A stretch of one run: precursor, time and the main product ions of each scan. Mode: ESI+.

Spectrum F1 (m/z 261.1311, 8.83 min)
```text
107.061|9
119.086|11
184.097|7
186.029|8
204.108|12
220.164|9
233.900|12
261.131|100
```

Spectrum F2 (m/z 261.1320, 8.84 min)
```text
144.102|16
167.076|10
184.103|13
186.135|13
199.081|8
207.095|13
214.883|8
218.171|6
220.123|11
261.135|100
```

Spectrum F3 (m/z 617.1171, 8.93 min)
```text
111.091|9
218.205|10
359.090|8
393.984|13
478.013|22
540.025|35
548.255|10
549.407|9
558.004|14
617.125|100
```

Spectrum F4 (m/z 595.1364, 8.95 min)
```text
207.030|23
223.065|48
225.043|100
267.000|23
281.054|56
283.051|32
285.015|90
299.068|80
300.068|23
355.068|89
```

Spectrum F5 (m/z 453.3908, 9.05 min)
```text
113.003|10
123.117|11
137.122|9
149.016|7
155.963|8
283.103|8
399.126|6
416.937|6
424.027|6
453.392|100
```

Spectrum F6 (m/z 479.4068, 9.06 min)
```text
107.087|12
160.120|9
179.154|10
243.959|13
299.174|9
309.101|11
342.194|9
346.216|10
477.384|12
479.407|100
```

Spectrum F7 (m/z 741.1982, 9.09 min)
```text
149.042|22
167.056|47
221.085|22
225.043|22
239.093|34
281.050|53
299.060|100
341.015|24
359.025|39
415.029|30
```

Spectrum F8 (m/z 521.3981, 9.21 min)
```text
173.063|11
184.097|11
222.201|11
262.251|18
263.257|20
304.925|11
342.777|10
385.805|11
501.430|13
521.401|100
```

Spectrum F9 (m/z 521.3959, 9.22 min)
```text
190.902|10
215.177|16
220.150|12
227.031|10
247.159|13
249.180|11
351.216|11
367.808|11
441.805|11
521.401|100
```

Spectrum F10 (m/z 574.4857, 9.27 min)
```text
189.169|64
223.927|61
261.241|91
262.248|87
276.264|84
277.149|56
334.210|100
469.978|68
492.457|80
539.406|63
```

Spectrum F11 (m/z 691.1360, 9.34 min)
```text
121.103|13
147.997|16
223.064|15
227.032|14
299.061|20
300.074|14
357.069|14
410.221|13
449.893|13
691.143|100
```

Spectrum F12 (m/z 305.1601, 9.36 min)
```text
129.064|12
130.889|4
172.084|7
215.049|7
231.055|9
233.108|11
246.889|6
258.128|11
305.160|100
```

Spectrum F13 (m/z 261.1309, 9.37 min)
```text
162.078|17
191.089|11
218.187|6
228.901|13
261.132|100
```

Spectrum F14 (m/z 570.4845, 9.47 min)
```text
117.069|13
257.931|11
276.268|15
277.283|11
304.259|11
375.284|11
428.007|12
517.526|11
533.508|13
570.478|100
```

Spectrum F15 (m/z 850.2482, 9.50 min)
```text
281.050|25
285.020|20
299.060|46
341.030|18
355.067|100
356.073|28
357.061|22
371.084|26
429.085|21
445.113|25
```

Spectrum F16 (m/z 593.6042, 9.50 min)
```text
133.102|10
242.238|9
282.288|11
310.307|100
311.303|26
312.312|8
321.291|12
327.333|19
338.326|10
338.345|9
```

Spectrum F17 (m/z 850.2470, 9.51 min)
```text
223.065|23
285.010|27
299.064|44
341.020|16
355.071|100
356.071|34
357.072|28
359.026|25
371.104|23
429.095|16
```

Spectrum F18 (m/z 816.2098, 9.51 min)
```text
167.059|34
221.090|42
225.042|48
239.088|36
281.054|43
299.059|59
341.029|32
355.077|100
356.075|48
357.061|33
```

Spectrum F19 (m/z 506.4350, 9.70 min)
```text
210.915|20
221.098|11
254.249|100
271.272|27
282.280|65
310.314|14
335.161|14
496.803|12
503.165|16
503.341|31
```

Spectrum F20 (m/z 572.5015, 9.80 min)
```text
135.116|5
136.126|6
284.307|5
326.274|6
344.287|7
383.177|6
395.295|5
508.012|5
525.984|5
572.493|100
```

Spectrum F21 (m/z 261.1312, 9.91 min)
```text
118.963|11
121.113|21
154.014|14
177.859|13
188.138|13
202.883|16
215.882|14
228.896|23
238.879|12
261.130|100
```

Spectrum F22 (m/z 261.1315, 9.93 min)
```text
155.079|12
161.092|14
176.125|18
178.095|13
194.868|17
198.086|13
229.893|14
230.866|19
244.169|15
261.128|100
```

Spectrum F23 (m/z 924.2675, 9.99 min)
```text
223.064|15
285.010|17
299.061|22
341.020|22
355.070|100
356.069|35
357.066|18
359.026|17
371.100|31
429.091|27
```

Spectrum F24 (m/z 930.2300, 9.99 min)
```text
299.060|37
355.067|51
356.074|50
357.068|78
359.022|42
359.065|25
372.101|43
430.093|32
433.091|29
930.225|100
```

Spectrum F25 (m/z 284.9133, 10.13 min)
```text
115.966|52
192.876|38
202.869|38
210.884|54
215.887|57
228.888|45
230.872|45
232.870|76
233.900|100
238.883|56
```

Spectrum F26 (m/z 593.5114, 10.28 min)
```text
97.104|12
119.956|8
126.968|8
186.011|8
211.029|7
263.965|8
310.309|7
319.812|8
516.483|8
593.509|100
```

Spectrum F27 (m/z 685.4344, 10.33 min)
```text
143.093|5
158.966|5
215.094|6
254.986|6
260.902|6
361.247|5
400.020|7
445.306|5
517.020|5
685.444|100
```

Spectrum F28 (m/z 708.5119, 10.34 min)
```text
439.193|20
495.271|81
496.225|12
496.273|31
551.326|83
552.338|18
607.392|100
608.396|21
663.445|56
664.449|21
```

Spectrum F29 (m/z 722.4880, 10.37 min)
```text
440.210|3
495.264|15
496.264|7
551.328|18
552.333|7
607.393|14
608.393|8
663.449|7
685.434|100
686.434|9
```

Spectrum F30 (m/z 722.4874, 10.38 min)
```text
439.200|6
495.263|11
496.272|7
551.318|15
552.337|5
607.388|16
608.395|7
663.464|6
685.366|5
685.432|100
```

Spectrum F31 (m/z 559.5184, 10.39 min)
```text
157.027|10
176.065|9
281.020|12
283.180|8
335.112|8
348.986|12
447.268|10
513.377|9
536.378|10
559.511|100
```

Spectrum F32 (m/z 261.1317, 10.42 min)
```text
105.041|16
135.108|17
163.973|11
186.979|11
188.022|11
218.949|10
220.171|10
230.867|15
233.895|11
261.134|100
```

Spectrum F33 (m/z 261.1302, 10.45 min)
```text
126.967|7
133.971|8
134.956|8
151.101|11
161.081|4
161.107|9
202.864|11
230.884|8
261.131|100
```

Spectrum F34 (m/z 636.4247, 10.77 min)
```text
217.072|14
226.958|18
409.234|14
433.082|13
460.966|16
472.959|16
534.400|15
536.958|13
634.416|13
636.423|100
```

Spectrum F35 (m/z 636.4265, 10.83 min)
```text
191.136|12
317.066|12
336.072|20
356.944|14
393.238|15
438.220|18
470.209|18
496.722|13
587.368|15
636.429|100
```

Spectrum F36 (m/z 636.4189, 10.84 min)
```text
107.968|15
158.966|17
231.107|14
309.123|11
438.220|11
438.260|11
524.105|14
599.014|11
633.420|13
636.420|100
```

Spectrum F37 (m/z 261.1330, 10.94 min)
```text
115.962|12
170.989|9
186.093|6
201.143|8
202.864|6
205.038|9
215.886|7
261.129|100
```

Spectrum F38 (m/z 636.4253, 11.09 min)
```text
151.904|11
250.048|10
287.119|13
310.308|10
365.205|11
478.138|12
481.268|11
531.017|10
634.402|22
636.426|100
```

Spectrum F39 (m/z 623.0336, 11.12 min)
```text
186.976|23
393.969|20
395.978|33
414.949|23
415.973|22
455.981|29
475.989|22
477.984|43
540.006|100
558.009|43
```

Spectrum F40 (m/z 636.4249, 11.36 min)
```text
115.961|17
124.971|15
156.990|28
158.963|18
175.036|18
226.948|28
297.218|17
362.926|22
477.937|17
636.420|100
```

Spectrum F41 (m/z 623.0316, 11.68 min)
```text
150.960|23
291.956|21
336.980|20
413.971|33
455.990|27
475.994|34
477.992|32
540.012|76
558.020|27
623.029|100
```

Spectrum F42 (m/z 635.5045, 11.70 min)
```text
162.005|11
227.962|17
228.999|10
240.966|11
287.003|10
371.262|12
393.242|100
394.245|24
417.254|10
635.502|48
```

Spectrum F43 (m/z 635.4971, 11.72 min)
```text
119.954|6
226.951|23
269.094|7
361.010|7
393.241|100
394.237|32
395.211|8
395.268|11
439.229|6
452.954|6
```

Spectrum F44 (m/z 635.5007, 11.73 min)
```text
144.065|7
158.961|6
226.954|20
316.104|8
319.044|6
331.014|7
379.182|5
393.238|100
394.240|16
432.917|5
```

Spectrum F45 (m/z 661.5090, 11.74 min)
```text
123.079|10
184.991|10
203.066|10
207.995|10
263.175|14
319.000|11
393.238|100
394.243|28
395.246|10
527.222|10
```

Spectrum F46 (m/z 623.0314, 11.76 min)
```text
263.947|26
351.967|27
352.945|24
363.002|33
373.961|33
413.968|36
478.000|34
540.009|100
553.056|25
558.021|56
```

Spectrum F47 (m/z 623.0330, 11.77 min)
```text
125.992|25
290.930|40
393.976|67
411.270|32
413.973|30
457.993|44
475.992|48
477.993|100
539.995|93
623.042|72
```

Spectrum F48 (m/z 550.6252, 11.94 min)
```text
186.892|11
190.904|15
209.076|13
226.955|15
231.076|12
252.970|13
253.111|12
510.972|11
549.102|11
550.625|100
```

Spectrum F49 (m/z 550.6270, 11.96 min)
```text
132.984|14
158.984|17
226.986|13
235.939|13
249.034|15
318.989|16
362.102|15
416.974|17
491.015|17
550.630|100
```

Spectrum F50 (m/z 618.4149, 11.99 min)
```text
129.986|58
132.996|57
140.977|52
331.967|50
539.989|56
540.025|91
558.016|100
581.000|54
616.591|76
618.415|72
```

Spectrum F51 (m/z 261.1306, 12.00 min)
```text
135.843|3
186.064|9
261.129|100
```

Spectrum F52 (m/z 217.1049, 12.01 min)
```text
107.070|20
162.124|5
174.130|24
203.137|16
217.107|100
```

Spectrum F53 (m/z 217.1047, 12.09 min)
```text
97.094|8
128.962|7
133.102|11
137.109|7
146.081|8
189.122|6
189.140|8
215.066|12
215.141|13
217.107|100
```

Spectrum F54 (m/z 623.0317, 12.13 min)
```text
116.114|18
168.005|19
455.990|28
475.991|33
477.977|57
540.013|100
558.018|30
619.370|17
621.421|17
623.032|90
```

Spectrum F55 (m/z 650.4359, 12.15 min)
```text
107.964|4
363.284|5
396.172|5
423.234|6
424.171|5
438.228|6
486.058|5
648.378|5
648.423|13
650.438|100
```

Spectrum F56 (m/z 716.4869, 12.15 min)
```text
406.196|30
408.193|15
434.234|100
435.232|46
436.227|18
455.282|15
636.440|20
650.443|54
651.430|17
716.491|87
```

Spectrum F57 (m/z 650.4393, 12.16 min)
```text
165.906|6
234.179|9
265.261|7
425.233|7
438.227|10
439.208|8
582.881|7
606.405|8
648.418|10
650.439|100
```

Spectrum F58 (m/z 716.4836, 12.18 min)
```text
273.186|12
383.090|11
407.204|13
432.212|18
434.235|100
435.230|43
437.169|15
449.275|13
650.439|55
716.488|95
```

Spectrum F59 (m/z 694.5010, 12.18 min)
```text
148.005|100
148.027|39
166.017|29
254.051|25
406.193|39
412.257|68
636.426|43
637.418|26
691.483|24
692.468|29
```

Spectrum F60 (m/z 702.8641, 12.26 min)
```text
158.968|30
188.048|7
226.950|100
227.949|8
230.136|6
362.928|10
420.221|5
430.906|7
618.523|7
632.965|6
```

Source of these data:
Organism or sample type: Oculina patagonica
Acquired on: maXis
Setting: 28 °C
Treatment: uninfected control
Method: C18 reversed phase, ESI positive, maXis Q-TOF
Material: coral tissue
Study: Metabolomes from O. patagonica - V. mediterranei - V. coralliilyticus co-cultures
Repository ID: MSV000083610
